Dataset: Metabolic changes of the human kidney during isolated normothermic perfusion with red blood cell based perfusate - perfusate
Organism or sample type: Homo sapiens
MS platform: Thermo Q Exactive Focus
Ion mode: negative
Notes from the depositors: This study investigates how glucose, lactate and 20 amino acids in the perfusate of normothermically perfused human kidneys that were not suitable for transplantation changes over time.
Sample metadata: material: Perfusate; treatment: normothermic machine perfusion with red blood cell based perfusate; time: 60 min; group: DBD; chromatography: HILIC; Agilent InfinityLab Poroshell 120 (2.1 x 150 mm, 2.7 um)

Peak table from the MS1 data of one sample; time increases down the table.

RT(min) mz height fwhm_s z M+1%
18.20 119.000 5.7e4 6 - -
18.22 175.018 1.3e5 4 - -
18.22 119.069 5.5e4 4 - -
18.22 125.900 3.0e4 5 - -
18.23 78.958 1.4e5 16 - -
18.24 174.895 1.2e5 4 - -
18.24 342.947 4.5e4 88 - -
18.25 119.001 5.2e4 4 - -
18.26 76.970 7.5e4 4 - -
18.29 175.018 1.2e5 13 - -
18.29 119.070 5.9e4 16 - -
18.30 76.970 6.9e4 4 - -
18.35 76.970 7.0e4 4 - -
18.35 266.908 4.0e4 73 - -
18.35 420.924 2.9e4 36 - -
18.35 122.024 3.1e4 6 - -
18.38 174.893 9.9e4 7 - -
18.38 125.900 3.2e4 5 - -
18.39 118.999 5.0e4 8 - -
18.44 221.066 1.1e5 2 - -
18.45 294.831 1.2e5 103 1 31
18.48 78.958 1.1e5 37 - -
18.48 175.019 1.0e5 4 - -
18.49 76.970 7.1e4 6 - -
18.51 174.894 9.8e4 4 - -
18.52 119.000 5.5e4 4 - -
18.53 76.970 7.9e4 2 - -
18.53 214.859 6.0e4 63 - -
18.53 217.853 1.2e5 77 - -
18.53 412.826 5.2e4 35 1 37
18.53 218.852 3.6e4 41 - -
18.54 120.035 1.5e5 393 - -
18.55 175.017 8.8e4 3 - -
18.56 334.848 2.7e5 96 - -
18.56 76.970 8.0e4 2 - -
18.56 79.956 3.0e4 9 - -
18.58 228.009 3.1e4 20 - -
18.59 353.859 6.6e4 48 - -
18.59 111.000 5.8e4 399 - -
18.59 130.060 3.4e4 36 - -
18.59 228.004 1.1e5 282 - -
18.59 335.848 5.1e4 54 - -
18.59 119.070 4.8e4 1 - -
18.59 125.900 3.0e4 9 - -
18.60 76.970 7.2e4 4 - -
18.61 175.019 8.7e4 3 - -
18.62 191.056 3.2e4 51 - -
18.63 245.015 1.1e5 303 - -
18.63 119.000 5.6e4 29 - -
18.64 174.895 8.5e4 9 - -
18.64 229.001 8.4e4 269 - -
18.64 430.836 7.3e4 39 - -
18.65 140.986 1.0e5 73 - -
18.65 167.987 4.7e4 269 - -
18.65 76.970 7.7e4 5 - -
18.65 390.877 5.5e4 49 - -
18.65 151.061 4.4e4 219 - -
18.66 156.012 6.2e4 433 - -
18.67 196.895 1.2e5 378 - -
18.67 122.025 3.4e4 22 - -
18.68 114.936 4.2e4 67 - -
18.68 348.921 3.0e4 29 - -
18.69 175.017 8.4e4 5 - -
18.70 324.937 6.4e4 67 - -
18.70 119.070 4.7e4 8 - -
18.72 368.944 7.4e4 58 - -
18.73 125.900 3.2e4 8 - -
18.74 349.098 8.7e4 322 - -
18.74 202.035 3.6e4 106 - -
18.76 140.986 1.1e5 11 - -
18.77 313.900 4.0e4 48 - -
18.78 174.895 6.9e4 22 - -
18.78 294.890 1.3e5 56 - -
18.78 306.926 3.9e4 33 - -
18.78 372.970 3.5e4 19 - -
18.79 76.970 7.7e4 5 - -
18.79 749.125 3.3e4 75 - -
18.79 408.888 8.8e4 52 - -
18.79 372.867 4.6e4 22 - -
18.80 332.084 1.7e5 358 - -
18.80 235.922 1.0e5 57 - -
18.80 79.956 3.6e4 7 - -
18.81 293.997 3.9e4 43 - -
18.81 125.900 3.1e4 4 - -
18.82 136.991 7.7e4 278 - -
18.84 467.047 4.2e4 41 - -
18.84 76.970 8.4e4 4 - -
18.84 298.894 3.8e4 51 - -
18.85 158.951 3.4e4 11 - -
18.86 122.024 3.6e4 6 - -
18.86 254.931 7.2e4 54 - -
18.86 125.900 3.5e4 3 - -
18.87 314.897 3.7e4 31 - -
18.88 92.034 2.2e5 63 - -
18.88 78.959 8.4e4 36 - -
18.89 125.900 3.3e4 2 - -
18.89 236.920 7.7e4 57 - -
18.90 76.970 8.0e4 3 - -
18.92 391.008 2.9e4 49 - -
18.92 254.938 4.2e4 57 - -
18.93 140.986 1.0e5 42 - -
18.95 428.911 3.8e4 30 - -
18.95 125.900 3.6e4 7 - -
18.95 76.970 9.1e4 4 - -
18.97 288.082 8.3e4 38 - -
18.97 130.060 3.2e4 11 - -
18.97 167.983 2.1e5 377 - -
18.97 253.933 9.5e4 50 - -
18.98 184.994 1.1e5 355 - -
18.98 148.973 4.1e4 260 - -
18.98 424.077 4.4e4 111 - -
18.99 96.960 8.6e4 55 - -
19.00 350.861 4.0e4 66 - -
19.00 331.910 7.3e4 52 - -
19.00 356.907 4.2e4 41 - -
19.02 157.005 1.2e5 455 - -
19.02 388.893 5.3e4 51 1 32
19.03 294.993 1.0e5 57 - -
19.03 265.147 7.3e4 72 - -
19.03 348.103 1.4e5 335 - -
19.03 125.900 4.2e4 7 - -
19.06 188.059 4.2e4 140 - -
19.07 78.958 6.9e4 20 - -
19.10 76.970 9.9e4 7 - -
19.10 78.959 4.1e4 16 - -
19.11 79.956 3.0e4 7 - -
19.12 344.997 4.1e4 46 - -
19.12 125.900 3.8e4 6 - -
19.13 76.970 9.5e4 1 - -
19.15 125.900 3.6e4 6 - -
19.16 96.976 3.1e4 66 - -
19.17 76.970 1.0e5 8 - -
19.17 197.903 4.9e4 76 - -
19.19 112.955 4.5e4 68 - -
19.21 288.949 3.2e4 55 - -
19.21 292.086 1.2e5 51 - -
19.21 285.919 8.0e4 77 - -
19.21 79.956 3.5e4 6 - -
19.22 168.980 1.5e5 342 - -
19.22 118.999 4.4e4 3 - -
19.23 139.007 3.9e4 53 - -
19.24 105.019 1.2e5 52 - -
19.26 273.883 1.6e5 200 - -
19.26 190.035 3.5e4 68 - -
19.26 316.044 1.4e5 56 - -
19.27 96.977 1.3e5 134 - -
19.27 119.000 4.9e4 4 - -
19.27 174.894 3.1e4 15 - -
19.28 213.963 4.4e4 74 - -
19.30 119.001 4.9e4 3 - -
19.34 78.958 3.8e4 15 - -
19.34 110.975 3.5e4 68 - -
19.35 76.970 1.1e5 5 - -
19.35 163.024 3.3e4 66 - -
19.38 286.916 3.9e4 53 - -
19.39 76.970 1.1e5 3 - -
19.40 272.063 1.1e5 104 - -
19.40 174.899 5.1e4 45 - -
19.40 119.069 4.8e4 12 - -
19.41 290.077 3.6e4 37 - -
19.41 168.050 1.6e5 221 - -
19.43 289.104 2.7e5 68 1 14
19.43 236.929 7.1e4 52 - -
19.44 158.952 7.6e4 45 - -
19.44 79.956 3.2e4 3 - -
19.47 78.959 3.5e4 17 - -
19.48 270.062 4.5e4 45 - -
19.49 76.970 1.1e5 6 - -
19.49 125.900 4.3e4 11 - -
19.51 288.081 1.1e5 4 - -
19.52 79.956 3.4e4 7 - -
19.53 76.970 1.1e5 2 - -
19.53 186.077 8.7e4 130 - -
19.55 167.057 1.9e5 315 - -
19.55 76.970 1.2e5 2 - -
19.56 125.900 5.1e4 10 - -
19.57 270.888 4.4e4 94 - -
19.57 125.900 3.7e4 5 - -
19.60 436.059 1.1e5 139 - -
19.61 168.988 3.0e4 31 - -
19.63 615.174 8.4e4 107 - -
19.63 140.986 7.4e4 32 - -
19.63 119.001 3.9e4 4 - -
19.65 244.961 7.8e4 216 - -
19.65 119.069 4.5e4 6 - -
19.69 288.082 1.1e5 107 - -
19.70 232.979 1.5e5 156 - -
19.70 348.934 4.3e4 56 - -
19.71 118.999 4.2e4 5 - -
19.71 79.956 3.0e4 4 - -
19.72 76.970 1.1e5 10 - -
19.73 119.070 3.5e4 3 - -
19.77 125.900 4.2e4 14 - -
19.77 119.000 4.0e4 5 - -
19.78 157.976 5.7e4 219 - -
19.82 229.119 6.1e4 92 - -
19.83 79.956 3.1e4 10 - -
19.85 220.971 6.0e4 94 - -
19.87 96.977 1.5e5 32 - -
19.88 249.986 4.0e4 74 - -
19.88 76.970 1.1e5 4 - -
19.90 125.900 4.3e4 24 - -
19.92 76.970 1.1e5 2 - -
19.92 79.956 3.2e4 3 - -
19.94 173.957 1.0e5 159 - -
19.98 76.970 1.2e5 3 - -
19.99 79.956 3.1e4 5 - -
20.01 119.070 3.6e4 7 - -
20.03 236.953 9.9e4 120 - -
20.03 119.001 4.2e4 9 - -
20.04 76.970 1.3e5 3 - -
20.07 555.154 2.3e5 152 - -
20.07 147.946 4.6e4 263 - -
20.07 214.022 4.0e4 72 - -
20.08 76.970 1.1e5 3 - -
20.13 368.081 1.2e5 137 - -
20.13 76.970 1.2e5 2 - -
20.14 364.055 9.6e4 183 - -
20.14 556.155 7.0e4 142 - -
20.14 151.026 1.1e5 138 - -
20.16 237.950 1.3e5 101 - -
20.21 153.992 4.1e4 227 - -
20.23 96.985 4.4e4 256 - -
20.24 292.115 3.9e4 65 - -
20.25 154.947 1.1e5 166 - -
20.25 125.900 3.8e4 14 - -
20.28 96.977 1.5e5 26 - -
20.28 140.986 5.8e4 3 - -
20.28 557.150 4.3e4 96 - -
20.28 76.970 1.2e5 9 - -
20.31 313.931 5.5e4 95 - -
20.31 119.070 3.3e4 12 - -
20.34 100.985 1.5e5 255 - -
20.34 140.986 5.4e4 4 - -
20.34 96.977 1.5e5 4 - -
20.34 76.970 1.2e5 4 - -
20.36 137.035 3.6e4 184 - -
20.38 304.078 4.6e4 104 - -
20.38 248.989 4.3e4 66 - -
20.38 577.135 3.3e4 72 - -
20.39 208.934 2.1e5 110 - -
20.39 210.931 9.1e4 104 - -
20.39 232.924 3.5e4 80 - -
20.40 160.061 3.0e4 219 - -
20.41 95.980 2.4e5 284 - -
20.41 76.970 1.3e5 2 - -
20.42 140.986 5.3e4 5 - -
20.44 96.977 1.5e5 5 - -
20.44 119.000 3.6e4 14 - -
20.46 125.900 3.8e4 13 - -
20.47 140.986 4.8e4 5 - -
20.47 119.069 3.6e4 15 - -
20.49 76.970 1.4e5 5 - -
20.49 125.900 4.4e4 4 - -
20.50 119.070 3.2e4 4 - -
20.51 96.977 1.5e5 4 - -
20.55 96.977 1.5e5 3 - -
20.55 76.970 1.3e5 6 - -
20.55 119.000 3.3e4 16 - -
20.57 125.900 3.8e4 6 - -
20.61 96.977 1.4e5 3 - -
20.65 96.977 1.4e5 4 - -
20.66 123.022 5.8e4 77 - -
20.66 125.900 3.6e4 11 - -
20.70 140.986 4.8e4 6 - -
20.72 76.970 1.4e5 10 - -
20.73 79.956 3.2e4 12 - -
20.73 119.070 3.1e4 8 - -
20.76 96.977 1.5e5 4 - -
20.80 96.977 1.4e5 2 - -
20.89 96.977 1.5e5 2 - -
20.90 125.900 3.8e4 9 - -
20.90 119.000 3.1e4 6 - -
20.91 144.975 6.3e4 230 - -
20.91 240.870 6.0e4 136 - -
20.91 96.977 1.4e5 2 - -
20.94 96.977 1.5e5 15 - -
20.95 140.986 4.6e4 10 - -
20.95 125.900 3.0e4 3 - -
21.01 76.970 1.6e5 11 - -
21.02 119.069 3.1e4 22 - -
21.07 176.983 8.1e4 254 - -
21.07 125.900 3.5e4 10 - -
21.07 143.915 1.2e5 218 - -
21.09 238.870 4.6e4 114 - -
21.14 76.970 1.3e5 11 - -
21.15 125.900 3.7e4 15 - -
21.19 96.977 1.3e5 2 - -
21.22 370.060 1.5e5 200 1 7
21.22 176.895 3.0e4 185 - -
21.22 96.977 1.4e5 2 - -
21.24 188.965 3.4e4 144 - -
21.25 156.895 3.0e4 192 - -
21.26 308.060 1.1e5 200 - -
21.32 96.977 1.4e5 7 - -
21.34 76.970 1.4e5 16 - -
21.35 125.900 4.0e4 11 - -
21.37 468.029 5.0e4 155 - -
21.39 316.890 7.4e4 155 - -
21.39 140.986 4.6e4 112 - -
21.39 234.872 3.8e4 142 - -
21.39 118.933 3.4e4 165 - -
21.39 159.894 3.2e4 188 - -
21.40 237.871 4.0e4 136 - -
21.48 125.900 3.5e4 15 - -
21.52 96.977 1.5e5 3 - -
21.53 160.892 3.9e4 175 - -
21.56 96.977 1.3e5 4 - -
21.60 76.970 1.4e5 14 - -
21.61 322.055 1.5e5 160 - -
21.61 96.977 1.3e5 4 - -
21.65 98.967 6.2e4 209 - -
21.67 96.977 1.3e5 5 - -
21.74 162.893 5.2e4 211 - -
21.78 76.970 1.3e5 8 - -
21.78 125.900 3.6e4 8 - -
21.81 118.927 1.0e5 184 - -
21.82 169.834 5.9e4 108 - -
21.86 96.977 1.3e5 8 - -
21.90 96.977 1.3e5 2 - -
21.93 76.970 1.3e5 68 - -
21.95 96.977 1.2e5 4 - -
21.98 146.025 5.7e4 149 - -
22.00 96.977 1.2e5 2 - -
22.02 123.022 3.3e4 61 - -
22.06 114.934 1.5e5 194 - -
22.06 198.954 5.1e4 146 - -
22.08 174.956 3.5e4 2 - -
22.09 96.977 1.3e5 6 - -
22.10 125.900 3.0e4 7 - -
22.11 174.956 3.6e4 3 - -
22.12 167.836 4.9e4 110 - -
22.16 134.973 7.9e4 163 - -
22.16 336.898 4.3e4 162 1 27
22.16 164.091 4.1e4 111 - -
22.18 257.939 3.4e4 148 - -
22.20 96.977 1.2e5 5 - -
22.20 324.052 5.9e4 157 - -
22.20 171.831 3.1e4 108 - -
22.22 134.080 3.3e4 118 - -
22.22 174.956 3.3e4 7 - -
22.25 125.900 3.5e4 6 - -
22.25 174.954 3.0e4 39 - -
22.27 96.977 1.2e5 3 - -
22.33 248.973 2.6e5 160 - -
22.34 96.977 1.1e5 7 - -
22.37 258.921 3.5e4 109 - -
22.38 192.078 3.6e4 124 - -
22.43 404.014 9.8e4 145 - -
22.45 276.931 1.0e5 124 - -
22.45 161.108 8.4e4 145 - -
22.45 158.956 7.0e4 132 - -
22.45 187.051 5.4e4 155 - -
22.45 178.963 3.0e4 138 - -
22.45 279.233 2.9e4 66 - -
22.47 84.009 1.0e5 161 - -
22.50 96.977 1.2e5 4 - -
22.51 161.072 3.3e4 425 - -
22.51 183.097 7.3e4 105 - -
22.51 159.075 5.6e4 131 - -
22.51 125.900 3.0e4 17 - -
22.52 132.868 1.3e5 127 - -
22.55 172.088 8.9e4 159 - -
22.55 96.977 1.1e5 11 - -
22.58 394.867 3.5e4 79 - -
22.59 175.124 5.8e4 123 - -
22.62 83.033 1.0e5 159 - -
22.62 101.061 1.0e5 206 - -
22.64 96.986 7.1e4 158 - -
22.64 194.093 4.1e4 112 - -
22.64 125.900 3.1e4 7 - -
22.65 214.071 2.1e5 201 - -
22.65 282.252 3.3e4 96 - -
22.67 248.080 5.1e4 4 - -
22.70 180.078 4.2e4 94 - -
22.70 209.129 4.0e4 84 - -
22.74 96.977 1.2e5 4 - -
22.74 119.061 6.8e4 145 - -
22.74 148.096 8.3e4 144 - -
22.74 201.122 6.2e4 169 - -
22.75 269.248 6.4e4 122 - -
22.75 293.175 3.7e4 96 - -
22.76 118.005 3.8e4 158 - -
22.77 126.905 3.6e4 110 - -
22.78 96.977 1.1e5 6 - -
22.80 132.900 9.7e4 103 - -
22.80 150.075 3.3e4 118 - -
22.84 218.852 6.0e4 79 - -
22.85 162.913 4.0e4 64 - -
22.85 159.939 3.4e4 104 - -
22.86 123.989 9.3e4 184 - -
22.86 189.139 9.0e4 135 1 13
22.86 212.907 3.5e4 53 - -
22.86 111.020 9.1e4 199 - -
22.86 134.865 7.3e4 106 - -
22.87 241.217 1.2e5 140 - -
22.87 191.107 3.1e4 90 - -
22.88 219.175 8.5e4 161 - -
22.88 196.853 4.6e4 99 - -
22.88 101.981 4.3e4 62 - -
